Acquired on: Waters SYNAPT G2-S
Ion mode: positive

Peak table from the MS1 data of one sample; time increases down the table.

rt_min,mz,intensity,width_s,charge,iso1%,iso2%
10.82,895.716,5.2e2,28,1,57,-
10.82,843.696,4.8e2,8,-,-,-
10.82,815.662,4.6e2,19,-,-,-
10.82,677.514,3.5e2,29,-,-,-
10.83,703.452,8.7e2,5,-,-,-
10.83,803.650,8.4e2,51,-,-,-
10.83,687.482,6.6e2,5,-,-,-
10.83,848.776,4.9e2,12,-,-,-
10.83,814.575,4.8e2,10,-,-,-
10.83,920.742,4.2e2,25,-,-,-
10.83,312.362,3.3e2,48,-,-,-
10.83,379.193,3.2e2,47,-,-,-
10.83,777.544,3.2e2,27,-,-,-
10.83,658.516,3.0e2,10,-,-,-
10.85,650.519,1.5e3,11,1,39,-
10.85,522.472,6.5e2,5,-,-,-
10.85,732.501,6.4e2,20,-,-,-
10.85,442.300,4.2e2,51,-,-,-
10.85,661.459,4.2e2,7,-,-,-
10.85,645.465,4.0e2,11,-,-,-
10.85,839.287,3.7e2,40,-,-,-
10.85,788.626,3.3e2,7,-,-,-
10.85,964.762,3.1e2,23,-,-,-
10.85,856.735,2.9e2,6,-,-,-
10.87,505.446,5.9e2,5,-,-,-
10.87,892.674,3.8e2,20,-,-,-
10.87,842.682,3.6e2,8,-,-,-
10.87,792.706,3.3e2,36,-,-,-
10.87,702.536,2.9e2,46,-,-,-
10.89,171.149,6.9e2,32,-,-,-
10.89,611.448,6.4e2,8,-,-,-
10.89,827.648,5.2e2,22,-,-,-
10.89,173.079,4.6e2,55,-,-,-
10.89,766.683,3.7e2,25,-,-,-
10.89,818.673,3.4e2,12,-,-,-
10.89,829.721,3.2e2,18,-,-,-
10.89,820.652,3.1e2,15,-,-,-
10.90,840.642,2.0e3,4,1,54,-
10.90,489.292,6.1e2,18,-,-,-
10.90,747.561,3.6e2,32,-,-,-
10.92,813.636,4.2e2,36,-,-,-
10.92,584.473,3.2e2,18,-,-,-
10.92,291.141,3.0e2,23,-,-,-
10.94,627.426,5.3e2,13,1,49,-
10.94,891.664,4.9e2,15,-,-,-
10.94,768.707,4.6e2,11,-,-,-
10.94,797.745,4.5e2,19,-,-,-
10.94,614.481,4.4e2,20,-,-,-
10.94,796.728,4.3e2,12,-,-,-
10.94,551.373,3.6e2,8,-,-,-
10.94,706.503,3.5e2,16,-,-,-
10.94,187.126,2.9e2,22,-,-,-
10.94,825.769,2.9e2,25,-,-,-
10.95,553.369,5.5e2,6,-,-,-
10.95,559.513,4.8e2,12,-,-,-
10.95,840.650,4.8e2,13,-,-,-
10.95,537.535,4.7e2,10,-,-,-
10.95,804.657,4.2e2,6,-,-,-
10.95,733.511,3.4e2,8,-,-,-
10.95,788.614,3.4e2,10,-,-,-
10.95,830.681,3.4e2,12,-,-,-
10.95,842.718,3.3e2,45,-,-,-
10.95,827.617,3.1e2,6,-,-,-
10.95,776.632,3.1e2,10,-,-,-
10.97,696.649,1.9e3,10,1,43,-
10.97,843.681,9.6e2,40,1,66,-
10.97,789.623,4.6e2,12,-,-,-
10.97,858.699,3.9e2,8,-,-,-
10.97,671.458,3.5e2,5,-,-,-
10.97,600.467,3.5e2,31,-,-,-
10.97,896.764,3.4e2,15,-,-,-
10.97,867.685,3.0e2,15,-,-,-
10.97,914.668,3.0e2,15,-,-,-
10.97,776.579,2.9e2,8,-,-,-
10.99,796.612,2.5e3,4,1,49,-
10.99,664.508,2.2e3,10,2,93,-
10.99,505.183,8.7e2,30,-,-,-
10.99,815.644,6.6e2,20,-,-,-
10.99,810.746,6.6e2,10,-,-,-
10.99,575.491,4.5e2,10,-,-,-
10.99,656.495,4.3e2,21,-,-,-
10.99,700.519,4.1e2,14,-,-,-
10.99,868.631,3.9e2,14,-,-,-
10.99,677.476,3.5e2,27,-,-,-
10.99,828.660,2.9e2,15,-,-,-
11.01,598.627,3.6e2,30,-,-,-
11.01,862.782,3.5e2,63,-,-,-
11.01,801.627,3.2e2,10,-,-,-
11.01,790.591,2.8e2,16,-,-,-
11.02,577.443,4.1e3,9,1,32,12
11.02,572.488,4.1e3,7,1,26,-
11.02,780.552,8.6e2,10,-,-,-
11.02,665.506,5.8e2,8,-,-,-
11.02,512.414,4.5e2,32,-,-,-
11.02,439.193,3.7e2,45,-,-,-
11.02,914.682,3.3e2,10,-,-,-
11.02,790.639,3.1e2,26,-,-,-
11.02,802.638,3.0e2,23,-,-,-
11.05,469.328,5.1e3,12,1,27,-
11.05,485.302,4.1e3,16,1,38,22
11.05,383.315,2.0e3,8,1,17,-
11.05,822.752,1.2e3,24,1,51,-
11.05,447.347,4.9e2,23,-,-,-
11.05,841.675,4.8e2,27,-,-,-
11.05,776.529,4.7e2,11,-,-,-
11.05,746.542,3.7e2,23,-,-,-
11.05,563.501,3.6e2,24,-,-,-
11.05,788.589,3.2e2,17,-,-,-
11.05,846.696,3.1e2,11,-,-,-
11.05,532.471,2.9e2,7,-,-,-
11.05,816.712,2.9e2,19,-,-,-
11.07,752.587,2.8e3,3,1,50,-
11.07,680.480,8.6e2,8,1,59,-
11.07,361.366,6.4e2,46,-,-,-
11.07,770.562,4.9e2,11,-,-,-
11.07,736.539,4.4e2,9,1,52,-
11.07,946.750,3.7e2,9,-,-,-
11.07,495.265,3.0e2,7,-,-,-
11.07,780.568,2.8e2,13,-,-,-
11.09,607.391,1.2e3,10,1,44,19
11.09,551.328,6.6e2,7,-,-,-
11.09,708.509,5.6e2,10,1,41,-
11.09,731.488,5.4e2,8,-,-,-
11.09,1131.778,5.4e2,7,1,95,-
11.09,577.338,4.6e2,13,-,-,-
11.09,732.492,4.1e2,8,-,-,-
11.09,733.504,3.4e2,11,-,-,-
11.09,694.491,3.0e2,9,-,-,-
11.09,771.548,2.9e2,10,-,-,-
11.10,721.506,1.0e3,10,1,46,-
11.10,549.419,5.1e2,11,-,-,-
11.10,781.549,4.0e2,10,-,-,-
11.10,905.682,3.9e2,13,-,-,-
11.10,556.441,3.6e2,44,-,-,-
11.10,777.536,3.0e2,12,-,-,-
11.12,915.671,4.9e2,16,-,-,-
11.12,832.679,4.5e2,31,-,-,-
11.12,870.729,4.3e2,26,-,-,-
11.12,781.559,4.0e2,16,-,-,-
11.12,771.563,3.8e2,25,-,-,-
11.12,667.641,3.3e2,12,-,-,-
11.14,788.632,5.2e2,14,-,-,-
11.14,795.727,4.1e2,14,-,-,-
11.14,761.563,3.7e2,46,-,-,-
11.14,746.598,3.0e2,21,-,-,-
11.15,745.539,5.3e2,18,-,-,-
11.15,682.497,4.4e2,16,-,-,-
11.15,816.656,4.1e2,37,-,-,-
11.15,733.542,3.9e2,25,-,-,-
11.15,748.549,2.8e2,30,-,-,-
11.17,708.562,2.7e3,4,1,39,-
11.17,666.637,7.1e2,8,-,-,-
11.17,789.636,6.6e2,18,-,-,-
11.17,792.595,5.3e2,9,-,-,-
11.17,842.661,3.4e2,21,-,-,-
11.17,393.299,3.2e2,21,-,-,-
11.19,494.566,2.7e3,5,1,28,-
11.19,829.662,7.1e2,22,-,-,-
11.19,869.692,4.5e2,21,-,-,-
11.19,920.742,4.2e2,7,-,-,-
11.19,550.415,3.9e2,41,-,-,-
11.19,368.425,3.4e2,56,-,-,-
11.19,874.776,3.4e2,13,-,-,-
11.19,313.185,3.1e2,22,-,-,-
11.21,449.359,7.5e2,3,-,-,-
11.21,601.433,5.1e2,8,-,-,-
11.21,539.376,4.3e2,6,-,-,-
11.21,766.652,4.0e2,4,-,-,-
11.21,199.180,3.7e2,33,-,-,-
11.21,777.549,3.5e2,22,-,-,-
11.21,702.530,3.4e2,8,-,-,-
11.21,892.677,3.3e2,21,-,-,-
11.21,724.608,3.0e2,20,-,-,-
11.21,423.221,2.9e2,16,-,-,-
11.22,439.194,5.4e2,7,-,-,-
11.22,870.648,4.9e2,11,-,-,-
11.22,883.714,4.6e2,9,-,-,-
11.22,814.590,4.2e2,33,-,-,-
11.22,871.726,3.9e2,10,-,-,-
11.22,701.529,3.9e2,44,-,-,-
11.22,785.659,2.9e2,12,-,-,-
11.24,580.514,5.3e2,7,1,44,-
11.24,355.049,3.8e2,26,-,-,-
11.24,839.649,3.3e2,7,-,-,-
11.24,509.455,3.3e2,38,-,-,-
11.24,863.639,3.1e2,9,1,67,-
11.26,717.510,5.0e2,8,-,-,-
11.26,802.695,3.8e2,14,-,-,-
11.26,549.487,3.5e2,16,-,-,-
11.26,910.720,3.3e2,11,-,-,-
11.26,920.728,3.1e2,7,-,-,-
11.26,712.604,2.9e2,5,-,-,-
11.27,664.534,1.6e3,5,-,-,-
11.27,283.263,4.1e2,24,-,-,-
11.27,734.534,3.3e2,21,-,-,-
11.27,325.212,3.3e2,20,-,-,-
11.27,858.693,3.3e2,12,-,-,-
11.27,337.104,3.2e2,21,-,-,-
11.27,672.535,3.2e2,17,-,-,-
11.27,872.773,3.0e2,20,-,-,-
